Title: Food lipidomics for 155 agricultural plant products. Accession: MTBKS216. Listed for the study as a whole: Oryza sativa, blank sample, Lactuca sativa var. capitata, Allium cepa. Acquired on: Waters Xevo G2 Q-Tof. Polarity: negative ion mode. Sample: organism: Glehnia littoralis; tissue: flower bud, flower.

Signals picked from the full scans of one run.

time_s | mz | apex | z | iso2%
413 | 123.058 | 3.2e2 | - | -
413 | 793.431 | 2.8e2 | - | -
413 | 106.041 | 2.8e2 | - | -
413 | 257.822 | 2.2e2 | - | -
413 | 1061.791 | 5.1e2 | - | -
414 | 746.580 | 5.9e2 | - | -
414 | 863.616 | 3.1e2 | - | -
414 | 148.051 | 2.5e2 | - | -
414 | 951.739 | 2.1e2 | - | -
414 | 934.733 | 7.4e2 | - | -
414 | 783.455 | 2.4e2 | - | -
414 | 842.569 | 2.0e2 | - | -
414 | 674.482 | 6.6e2 | - | -
414 | 758.463 | 4.2e2 | - | -
414 | 943.764 | 2.7e2 | - | -
414 | 299.196 | 4.9e2 | - | -
414 | 801.634 | 3.9e2 | - | -
414 | 221.848 | 2.3e2 | - | -
415 | 943.695 | 4.6e2 | - | -
415 | 914.690 | 3.0e2 | - | -
415 | 782.467 | 2.4e2 | - | -
415 | 961.740 | 3.2e2 | - | -
415 | 949.710 | 3.0e2 | - | -
415 | 826.542 | 2.4e2 | - | -
415 | 698.474 | 7.8e2 | - | -
415 | 142.885 | 3.8e2 | - | -
415 | 739.457 | 2.5e2 | - | -
416 | 1244.832 | 4.1e2 | 1 | -
417 | 1546.926 | 3.7e2 | - | -
418 | 723.469 | 7.9e2 | - | -
419 | 158.979 | 8.0e2 | - | -
419 | 322.713 | 4.8e2 | - | -
419 | 180.839 | 7.4e2 | - | -
419 | 583.507 | 3.0e2 | - | -
420 | 961.770 | 7.6e2 | - | -
420 | 949.739 | 5.4e2 | - | -
420 | 976.727 | 5.0e2 | - | -
420 | 1545.910 | 3.2e2 | - | -
420 | 319.224 | 2.6e2 | - | -
422 | 723.488 | 4.7e2 | - | -
422 | 934.727 | 3.8e2 | - | -
422 | 101.935 | 3.4e2 | - | -
422 | 1547.887 | 2.6e2 | - | -
422 | 134.037 | 3.1e2 | - | -
422 | 121.044 | 2.5e2 | - | -
422 | 136.053 | 2.0e2 | - | -
423 | 1445.944 | 3.0e2 | - | -
423 | 693.458 | 2.5e2 | - | -
423 | 1533.914 | 2.1e2 | - | -
424 | 180.841 | 9.2e2 | - | -
424 | 736.470 | 5.8e2 | - | -
424 | 976.740 | 5.4e2 | - | -
424 | 144.883 | 4.6e2 | - | -
424 | 826.540 | 3.3e2 | - | -
424 | 124.053 | 2.2e2 | - | -
424 | 199.808 | 3.4e2 | - | -
424 | 322.718 | 2.5e2 | - | -
425 | 221.845 | 2.0e2 | - | -
425 | 299.202 | 7.1e2 | - | -
425 | 723.469 | 3.4e2 | - | -
425 | 700.497 | 7.2e2 | - | -
425 | 701.612 | 5.0e2 | - | -
425 | 762.487 | 4.0e2 | - | -
425 | 322.713 | 3.0e2 | - | -
425 | 907.707 | 2.5e2 | - | -
425 | 701.515 | 2.2e2 | - | -
425 | 134.893 | 2.0e2 | - | -
426 | 150.069 | 3.0e2 | - | -
426 | 106.042 | 2.7e2 | - | -
426 | 950.727 | 6.2e2 | - | -
426 | 765.464 | 3.1e2 | - | -
426 | 148.052 | 2.5e2 | - | -
426 | 231.930 | 2.2e2 | - | -
426 | 1471.975 | 3.4e2 | - | -
426 | 1470.930 | 6.1e2 | - | -
426 | 1451.966 | 2.2e2 | - | -
426 | 723.968 | 2.1e2 | - | -
426 | 1446.972 | 2.0e2 | - | -
427 | 136.051 | 3.8e2 | - | -
427 | 943.753 | 3.7e2 | - | -
427 | 204.941 | 2.2e2 | - | -
427 | 195.811 | 8.9e2 | - | -
427 | 573.449 | 5.2e2 | - | -
427 | 130.041 | 2.1e2 | - | -
427 | 144.883 | 6.6e2 | - | -
427 | 933.727 | 5.4e2 | 1 | -
427 | 674.481 | 3.9e2 | - | -
427 | 915.716 | 8.7e2 | 1 | 35
427 | 935.744 | 4.5e2 | - | -
428 | 977.750 | 2.8e2 | 1 | -
428 | 949.718 | 9.0e2 | - | -
428 | 199.803 | 2.9e2 | - | -
428 | 961.753 | 6.2e2 | - | -
428 | 195.807 | 5.4e2 | - | -
428 | 142.883 | 4.9e2 | - | -
428 | 1064.796 | 3.0e2 | - | -
428 | 944.757 | 2.9e2 | - | -
428 | 1451.994 | 2.8e2 | - | -
428 | 735.459 | 2.2e2 | - | -
428 | 1074.840 | 2.1e2 | - | -
429 | 760.457 | 5.2e2 | - | -
429 | 669.444 | 3.8e2 | - | -
429 | 707.436 | 2.3e2 | - | -
429 | 756.445 | 2.2e2 | - | -
429 | 755.431 | 2.2e2 | - | -
429 | 1424.963 | 3.4e2 | - | -
429 | 908.704 | 2.7e2 | - | -
429 | 1545.917 | 2.4e2 | - | -
429 | 976.741 | 7.5e2 | 1 | -
429 | 701.497 | 5.5e2 | - | -
429 | 182.834 | 2.1e2 | - | -
430 | 846.748 | 7.3e2 | 1 | -
430 | 945.760 | 2.0e2 | 1 | -
430 | 1423.963 | 4.8e2 | - | -
430 | 123.055 | 3.2e2 | - | -
430 | 116.026 | 2.9e2 | - | -
430 | 221.843 | 2.0e2 | - | -
430 | 1063.800 | 2.9e2 | - | -
430 | 573.452 | 2.6e2 | - | -
430 | 138.019 | 2.3e2 | - | -
430 | 758.466 | 4.2e2 | - | -
430 | 863.737 | 2.4e2 | - | -
431 | 199.807 | 3.3e2 | - | -
431 | 938.745 | 3.0e2 | - | -
431 | 802.559 | 2.8e2 | - | -
431 | 771.399 | 2.6e2 | - | -
431 | 322.717 | 5.6e2 | - | -
431 | 951.733 | 4.0e2 | - | -
431 | 734.458 | 3.2e2 | - | -
431 | 937.774 | 2.3e2 | - | -
431 | 299.202 | 7.0e2 | - | -
431 | 765.469 | 2.2e2 | - | -
432 | 950.734 | 3.8e2 | - | -
432 | 960.767 | 3.5e2 | - | -
432 | 734.443 | 3.4e2 | 1 | -
432 | 219.842 | 3.4e2 | - | -
432 | 1469.929 | 3.7e2 | - | -
432 | 124.050 | 2.6e2 | - | -
432 | 130.040 | 2.6e2 | - | -
433 | 927.733 | 3.2e2 | - | -
433 | 700.498 | 8.2e2 | 1 | -
433 | 101.935 | 3.4e2 | - | -
433 | 762.490 | 2.4e2 | - | -
433 | 324.719 | 2.2e2 | - | -
433 | 197.807 | 8.6e2 | - | -
433 | 199.808 | 4.0e2 | - | -
433 | 1452.999 | 2.9e2 | - | -
433 | 760.462 | 2.6e2 | - | -
433 | 219.851 | 5.5e2 | - | -
433 | 942.714 | 3.6e2 | - | -
433 | 729.428 | 2.4e2 | - | -
434 | 952.730 | 2.5e2 | - | -
434 | 946.779 | 2.9e2 | - | -
434 | 674.496 | 2.7e2 | - | -
434 | 180.842 | 8.1e2 | - | -
434 | 963.769 | 4.0e2 | - | -
434 | 1424.955 | 4.3e2 | - | -
434 | 318.716 | 3.4e2 | - | -
434 | 102.932 | 2.6e2 | - | -
435 | 756.437 | 5.2e2 | - | -
435 | 936.756 | 6.0e2 | - | -
435 | 1472.939 | 2.2e2 | - | -
435 | 144.882 | 5.7e2 | - | -
435 | 159.980 | 3.2e2 | - | -
435 | 945.766 | 4.6e2 | - | -
435 | 187.942 | 3.4e2 | - | -
435 | 735.470 | 2.1e2 | - | -
436 | 941.738 | 3.5e2 | - | -
436 | 1424.981 | 2.6e2 | - | -
436 | 693.448 | 2.4e2 | - | -
436 | 935.745 | 9.4e2 | - | -
436 | 758.466 | 3.0e2 | - | -
436 | 322.714 | 4.0e2 | - | -
436 | 757.432 | 2.2e2 | - | -
436 | 962.764 | 8.6e2 | - | -
436 | 937.744 | 7.0e2 | - | -
436 | 142.883 | 4.4e2 | - | -
436 | 669.452 | 3.4e2 | - | -
436 | 127.055 | 2.0e2 | - | -
437 | 1451.982 | 5.3e2 | 1 | -
437 | 760.470 | 3.0e2 | - | -
437 | 101.938 | 4.2e2 | - | -
437 | 122.036 | 2.4e2 | - | -
437 | 718.651 | 3.5e2 | - | -
437 | 195.811 | 8.3e2 | - | -
437 | 938.744 | 5.4e2 | - | -
437 | 941.755 | 5.3e2 | - | -
437 | 836.581 | 3.6e2 | - | -
438 | 199.813 | 5.5e2 | - | -
438 | 931.723 | 2.4e2 | - | -
438 | 723.491 | 3.7e2 | - | -
438 | 199.805 | 4.5e2 | - | -
438 | 758.454 | 3.6e2 | - | -
438 | 756.451 | 3.5e2 | - | -
438 | 809.581 | 2.8e2 | - | -
438 | 693.456 | 2.5e2 | - | -
439 | 700.502 | 6.7e2 | - | -
439 | 136.050 | 3.4e2 | - | -
439 | 672.466 | 8.7e2 | - | -
439 | 134.037 | 3.5e2 | - | -
